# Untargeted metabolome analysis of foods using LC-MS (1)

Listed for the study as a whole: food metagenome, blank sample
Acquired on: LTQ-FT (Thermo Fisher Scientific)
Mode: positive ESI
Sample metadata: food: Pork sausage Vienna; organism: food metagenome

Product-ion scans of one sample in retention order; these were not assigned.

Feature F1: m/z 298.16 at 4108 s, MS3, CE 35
209.973 19
211.135 5
237.563 12
238.256 33
239.181 13
240.130 9
252.259 5
252.959 2
254.171 4
256.004 4
257.279 6
269.150 5
270.232 100
271.292 17
280.160 9
281.497 3
284.140 3

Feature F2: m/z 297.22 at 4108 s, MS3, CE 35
209.139 19
210.208 12
222.992 3
224.213 8
237.036 43
238.059 52
239.171 8
251.193 8
252.114 8
253.175 2
255.086 5
267.295 3
269.133 100
270.227 86
279.011 6
280.172 10

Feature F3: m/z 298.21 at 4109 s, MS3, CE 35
209.345 5
210.119 12
211.612 2
237.108 4
238.169 43
239.095 20
240.191 6
252.169 2
253.377 5
255.371 3
256.162 2
269.972 100
271.097 24
280.064 10
281.141 3

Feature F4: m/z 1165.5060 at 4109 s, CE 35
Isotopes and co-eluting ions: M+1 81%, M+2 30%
583.349 100

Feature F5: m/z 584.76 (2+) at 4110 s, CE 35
209.150 4
237.112 4
269.096 6
270.163 5
297.172 100
298.188 77
299.148 18
300.116 7
462.386 3
510.396 3
511.372 3
523.289 2
525.373 3
539.496 5
540.347 8
556.386 3
565.317 15
566.360 33
567.366 11

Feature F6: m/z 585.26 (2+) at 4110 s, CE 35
210.154 3
237.112 4
239.199 2
269.054 5
270.216 5
271.185 2
297.161 100
298.177 89
299.149 28
300.204 10
477.322 2
511.280 3
525.273 2
540.401 9
541.346 5
556.399 3
565.708 12
566.400 31
567.378 24
568.490 3

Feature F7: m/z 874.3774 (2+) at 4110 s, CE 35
502.169 19
540.413 36
605.245 11
611.419 13
621.501 21
637.043 7
640.425 33
641.458 12
651.441 100
654.060 23
657.457 18
662.133 20
726.383 44
752.237 16
754.506 20
770.118 24
817.369 28
843.979 18
856.794 35
971.665 27
993.733 31
1016.861 78
1059.070 20
1165.314 44
1559.154 15
1710.759 6

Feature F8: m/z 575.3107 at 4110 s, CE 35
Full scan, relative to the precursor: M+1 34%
203.233 41
261.825 24
274.248 21
275.048 27
286.321 19
288.291 100
290.292 7
300.290 6
343.296 28
345.412 7
363.204 12
367.080 13
389.386 4
421.264 10
430.490 6
448.977 5
461.408 22
476.470 6
484.283 4
488.369 18
489.304 5
501.207 8
512.554 16
531.387 3
532.741 36
547.475 8
560.631 6
565.374 12
567.086 53

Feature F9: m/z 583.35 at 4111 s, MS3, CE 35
209.362 3
269.173 3
297.189 100
299.271 11
510.399 2
539.308 8
555.519 3
565.381 33
566.455 5

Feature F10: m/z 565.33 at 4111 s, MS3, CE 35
237.055 22
325.190 4
347.287 4
371.581 11
384.465 8
417.494 5
419.379 2
429.537 4
430.504 6
433.348 16
443.574 42
455.556 2
477.212 100
489.632 8
491.505 7
492.327 26
506.333 57
519.278 3
522.311 10
530.219 10
537.344 9
538.612 4
547.298 31
548.546 19
549.491 20
550.575 42

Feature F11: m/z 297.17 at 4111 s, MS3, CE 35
196.052 3
209.259 17
210.155 8
211.166 2
223.412 3
237.100 37
238.184 32
239.187 7
251.254 10
252.222 6
253.299 2
255.207 3
256.301 2
269.174 100
270.169 34
279.111 7
280.134 3

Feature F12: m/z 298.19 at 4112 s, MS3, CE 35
209.332 3
210.221 11
211.132 2
227.703 2
236.112 2
237.183 6
238.162 25
239.188 15
240.182 4
252.255 8
254.180 4
255.299 3
256.105 3
257.091 5
269.116 8
270.142 100
271.295 10
280.192 10
283.819 3
